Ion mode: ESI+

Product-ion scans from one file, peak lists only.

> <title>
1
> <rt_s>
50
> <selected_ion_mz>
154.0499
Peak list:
127.055 68; 126.055 999

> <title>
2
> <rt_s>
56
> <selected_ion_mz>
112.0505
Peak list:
96.024 45; 95.029 999; 94.040 107

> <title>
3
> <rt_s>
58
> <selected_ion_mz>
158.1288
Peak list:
101.107 29; 82.024 22; 81.021 999; 80.023 504

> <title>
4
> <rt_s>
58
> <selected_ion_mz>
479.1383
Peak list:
252.067 97; 251.063 999; 155.031 107; 119.021 289

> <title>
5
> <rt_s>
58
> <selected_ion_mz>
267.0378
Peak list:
245.069 195; 231.854 92; 226.965 221; 209.022 214;
170.996 220; 164.930 157; 160.901 572; 154.989 546;
152.997 308; 152.951 353; 146.918 467; 144.927 174;
136.974 763; 134.991 999; 131.086 95; 119.021 573;
104.992 125; 98.975 208

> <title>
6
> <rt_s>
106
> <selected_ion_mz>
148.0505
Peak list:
123.964 20; 121.034 999; 111.050 118; 110.083 55;
99.993 40; 94.029 81; 93.042 293

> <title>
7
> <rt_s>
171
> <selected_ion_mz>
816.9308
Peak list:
410.970 78; 409.967 999; 408.972 147; 407.969 728;
391.957 43; 389.959 32; 215.970 173; 213.972 143;
97.027 46

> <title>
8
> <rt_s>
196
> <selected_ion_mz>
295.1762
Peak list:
127.129 92; 126.128 999

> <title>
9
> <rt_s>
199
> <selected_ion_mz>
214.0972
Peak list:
187.094 334; 186.104 999; 185.094 104; 184.087 122;
135.044 180; 105.033 298; 95.085 31; 95.049 21;
81.033 32

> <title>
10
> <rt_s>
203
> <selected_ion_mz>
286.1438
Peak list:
271.120 228; 268.131 121; 266.914 48; 258.112 97;
244.933 131; 243.934 30; 224.217 22; 215.125 28;
162.899 105; 160.901 402; 151.825 22; 146.925 102;
144.927 999; 138.118 22; 128.953 390; 80.869 21

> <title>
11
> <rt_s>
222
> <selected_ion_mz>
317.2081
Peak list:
245.122 126; 244.119 999

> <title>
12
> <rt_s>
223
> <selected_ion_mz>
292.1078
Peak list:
290.092 140; 255.308 62; 247.110 170; 239.232 60;
227.832 28; 169.072 53; 160.901 32; 159.044 229;
155.959 28; 146.925 103; 144.927 999; 128.953 372;
124.931 34; 94.013 56

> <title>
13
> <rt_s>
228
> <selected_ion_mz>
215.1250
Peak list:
187.087 68; 173.043 106; 172.047 999; 171.055 138;
170.060 22; 146.060 45; 145.045 32; 144.044 330;
116.049 139

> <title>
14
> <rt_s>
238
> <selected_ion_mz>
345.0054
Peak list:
251.023 70; 239.005 119; 238.015 42; 237.008 440;
233.013 64; 220.994 128; 219.997 44; 218.997 485;
143.007 265; 142.015 75; 141.010 999; 93.010 256

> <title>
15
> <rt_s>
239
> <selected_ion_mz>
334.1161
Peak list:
288.123 227; 287.131 265; 273.100 268; 272.108 292;
260.068 217; 259.076 204; 245.081 310; 244.089 286;
243.086 89; 234.089 450; 233.094 365; 232.094 167;
217.063 241; 216.071 195; 215.067 93; 189.032 155;
188.033 96; 187.036 89; 157.065 494; 156.060 655;
155.064 999; 154.056 183; 133.064 231; 132.065 223;
131.064 558; 101.100 108; 100.095 429; 99.091 272

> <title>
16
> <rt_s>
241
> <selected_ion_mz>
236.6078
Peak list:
223.107 24; 215.100 39; 214.097 999; 100.099 63

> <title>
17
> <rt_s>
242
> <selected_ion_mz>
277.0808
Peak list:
238.072 999; 223.075 115; 213.824 24; 196.917 55;
178.232 130; 160.901 28; 149.023 109; 140.959 78;
128.953 49; 115.119 32; 115.075 24; 114.845 26

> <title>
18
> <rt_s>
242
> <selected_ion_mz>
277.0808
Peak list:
238.072 999; 223.075 70; 176.989 26; 153.095 27;
149.023 117; 140.959 97; 128.953 31

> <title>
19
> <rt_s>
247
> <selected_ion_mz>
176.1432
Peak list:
136.120 107; 135.116 999

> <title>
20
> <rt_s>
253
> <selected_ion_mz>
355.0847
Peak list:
269.018 130; 268.015 999; 267.021 115; 266.017 44;
184.942 176; 88.076 49

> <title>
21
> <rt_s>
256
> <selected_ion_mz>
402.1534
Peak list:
361.097 51; 360.094 318; 359.092 65; 358.099 225;
357.095 999; 343.092 44; 342.072 21; 340.092 81;
248.099 27; 133.086 26; 89.060 34

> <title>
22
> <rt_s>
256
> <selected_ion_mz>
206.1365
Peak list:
189.108 21; 188.107 173; 138.071 83; 137.071 999;
121.045 23; 120.044 311

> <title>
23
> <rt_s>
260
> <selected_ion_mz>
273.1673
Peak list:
239.105 55; 234.918 41; 233.127 35; 219.113 219;
215.125 46; 199.095 31; 188.107 31; 176.107 61;
162.091 393; 154.032 104; 128.953 999; 119.060 110;
99.987 35

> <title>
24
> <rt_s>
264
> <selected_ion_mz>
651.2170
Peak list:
608.230 156; 607.228 420; 591.198 156; 573.187 259;
564.241 193; 563.237 533; 561.222 252; 548.211 303;
547.208 877; 539.220 310; 536.210 333; 535.206 987;
529.199 172; 520.218 135; 519.214 407; 515.195 179;
514.192 500; 507.194 260; 504.222 360; 503.219 999;
502.207 142; 501.204 377; 495.194 121; 487.190 136;
486.193 138; 476.191 197; 475.187 626; 460.177 129

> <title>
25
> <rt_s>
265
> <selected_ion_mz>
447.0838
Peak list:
306.028 62; 305.034 137; 304.032 999; 279.055 25;
278.053 190; 170.038 30; 144.059 350

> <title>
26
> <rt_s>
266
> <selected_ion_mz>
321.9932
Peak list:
306.972 98; 305.977 53; 304.976 412; 303.979 214;
261.013 82; 260.019 52; 259.015 393; 258.031 54;
245.018 180; 244.021 125; 243.013 999; 242.013 103;
241.005 664; 240.021 149; 231.020 64; 223.062 27

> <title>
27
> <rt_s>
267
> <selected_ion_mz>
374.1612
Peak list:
305.108 26; 279.133 346; 278.140 450; 278.113 174;
277.132 90; 277.105 999; 276.120 104

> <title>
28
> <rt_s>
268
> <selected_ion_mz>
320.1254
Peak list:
274.199 44; 273.196 215; 213.076 34; 199.060 33;
172.037 45; 171.121 106; 171.029 29; 170.117 999;
144.927 287; 128.953 85

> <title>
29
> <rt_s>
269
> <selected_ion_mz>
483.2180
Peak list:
392.171 76; 391.167 306; 390.160 62; 300.121 50;
299.118 274; 185.103 97; 184.099 999; 93.057 24

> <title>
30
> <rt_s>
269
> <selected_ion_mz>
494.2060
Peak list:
457.254 122; 456.248 144; 446.193 105; 445.197 379;
372.829 68; 356.856 138; 269.160 30; 245.057 49;
197.216 48; 196.868 27; 176.875 392; 171.148 26;
160.901 999; 144.927 507; 128.953 158; 114.893 23;
112.895 39; 94.929 51; 89.060 28

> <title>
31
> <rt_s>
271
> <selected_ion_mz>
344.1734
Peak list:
273.081 289; 272.092 130; 271.084 999; 239.062 76;
230.039 56; 229.048 22; 228.042 202

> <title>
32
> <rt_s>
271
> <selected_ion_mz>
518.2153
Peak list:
497.236 264; 496.233 999; 478.223 34; 160.901 25;
144.927 34

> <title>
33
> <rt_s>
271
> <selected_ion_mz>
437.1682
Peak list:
377.164 22; 345.117 58; 155.062 29; 154.064 74;
153.060 999; 106.065 75

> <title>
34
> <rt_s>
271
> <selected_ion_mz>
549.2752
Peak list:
487.286 21; 486.284 71; 485.276 21; 466.237 46;
454.222 45; 453.224 255; 452.222 999; 451.214 28;
436.222 64; 435.219 285; 434.211 54; 425.230 44;
424.227 164; 419.187 20; 410.182 62; 409.180 283;
390.234 178; 389.231 749; 388.224 24; 381.185 90;
381.149 23; 367.169 46; 362.220 25; 347.197 79;
334.189 28; 277.080 20

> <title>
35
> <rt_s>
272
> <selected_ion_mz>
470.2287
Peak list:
454.233 25; 452.218 65; 442.234 41; 427.187 44;
372.144 83; 371.134 49; 370.129 147; 369.153 38;
357.155 22; 356.150 41; 342.134 65; 240.124 94;
238.080 118; 237.076 999; 217.133 138; 160.901 28;
158.964 81; 99.089 75; 98.084 492; 97.076 85

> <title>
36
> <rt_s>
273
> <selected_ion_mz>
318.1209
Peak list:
302.085 384; 254.307 66; 212.894 155; 202.103 69;
185.824 117; 180.904 65; 178.232 999; 156.171 59;
140.959 62; 128.953 159; 109.043 118; 105.129 56;
96.960 114

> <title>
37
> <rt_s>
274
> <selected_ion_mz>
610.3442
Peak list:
484.283 93; 483.280 364; 338.207 22; 85.081 49;
84.082 999

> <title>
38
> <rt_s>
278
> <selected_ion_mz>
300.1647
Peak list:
282.145 40; 281.151 173; 208.107 222; 207.097 172;
191.107 70; 190.097 37; 189.089 41; 179.097 34;
178.096 411; 177.087 202; 165.085 30; 164.081 230;
92.059 77; 91.054 999

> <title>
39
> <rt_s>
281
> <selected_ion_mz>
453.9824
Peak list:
451.153 186; 451.118 20; 413.947 22; 328.079 24;
327.078 211; 326.071 192; 313.057 121; 312.055 778;
300.049 52; 299.047 427; 298.039 122; 295.102 64;
294.098 457; 287.043 151; 286.039 999; 280.083 82;
278.897 42; 207.057 22; 206.049 43; 174.077 165;
149.069 74; 131.049 26

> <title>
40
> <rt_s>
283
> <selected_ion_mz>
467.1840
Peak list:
409.068 27; 391.091 601; 390.083 999; 345.049 119;
323.103 45; 317.054 52; 283.034 101; 254.031 27;
176.875 26; 160.901 89; 144.929 138; 128.953 58;
94.929 222

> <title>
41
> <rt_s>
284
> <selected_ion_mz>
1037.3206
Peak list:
531.128 21; 514.211 39; 513.208 89; 512.213 71;
511.210 113; 491.161 82; 490.166 226; 489.162 999;
488.168 460; 487.165 988; 141.146 23; 140.143 155

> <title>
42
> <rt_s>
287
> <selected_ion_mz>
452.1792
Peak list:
405.179 20; 404.175 69; 394.182 28; 393.178 259;
392.175 999; 361.132 87; 360.129 355; 312.125 24;
154.067 40; 153.061 535; 106.065 44

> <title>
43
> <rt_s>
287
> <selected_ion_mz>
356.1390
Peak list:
354.169 63; 354.124 235; 348.174 27; 312.806 22;
310.230 92; 299.994 28; 247.124 52; 237.932 21;
223.075 90; 220.886 125; 180.894 208; 176.875 23;
176.135 49; 160.901 277; 146.949 21; 144.927 999;
128.953 113; 118.940 42; 117.091 137; 110.958 44;
82.945 39; 80.948 22

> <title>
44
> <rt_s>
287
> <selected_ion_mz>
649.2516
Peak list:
269.144 188; 268.133 999; 237.091 25

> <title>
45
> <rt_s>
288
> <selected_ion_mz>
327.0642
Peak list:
234.070 81; 233.067 999

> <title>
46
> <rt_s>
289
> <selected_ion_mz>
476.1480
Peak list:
431.090 70; 398.167 130; 397.163 457; 385.165 25;
384.163 211; 383.160 999; 380.160 28; 365.149 29;
338.162 34; 338.102 55; 324.142 58; 323.139 323;
312.072 25; 311.069 192; 295.120 50; 293.059 27;
245.133 31; 202.086 149

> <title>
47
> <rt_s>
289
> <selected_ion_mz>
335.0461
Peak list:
310.032 460; 309.038 140; 308.035 999; 294.007 36;
292.004 80

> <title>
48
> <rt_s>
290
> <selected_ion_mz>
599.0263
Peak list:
295.020 184; 294.017 999; 293.022 87; 292.019 184;
226.104 154; 225.100 651; 224.090 75

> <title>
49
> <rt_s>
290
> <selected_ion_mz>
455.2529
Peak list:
305.186 30; 294.938 40; 263.147 57; 262.143 999;
261.134 43; 260.128 197; 235.152 23; 234.148 369;
208.133 24; 182.892 24; 180.894 31; 165.091 29;
158.964 565; 128.953 21; 123.940 29; 96.922 33

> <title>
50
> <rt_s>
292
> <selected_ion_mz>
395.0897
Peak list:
360.866 88; 356.855 410; 356.159 143; 342.770 75;
316.136 109; 315.132 961; 261.107 66; 260.906 116;
214.006 202; 200.862 82; 195.995 149; 176.875 96;
174.013 79; 162.844 59; 160.901 355; 144.927 999;
128.953 466; 125.935 169; 92.948 70

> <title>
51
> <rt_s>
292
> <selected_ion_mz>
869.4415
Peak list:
447.218 234; 446.215 999
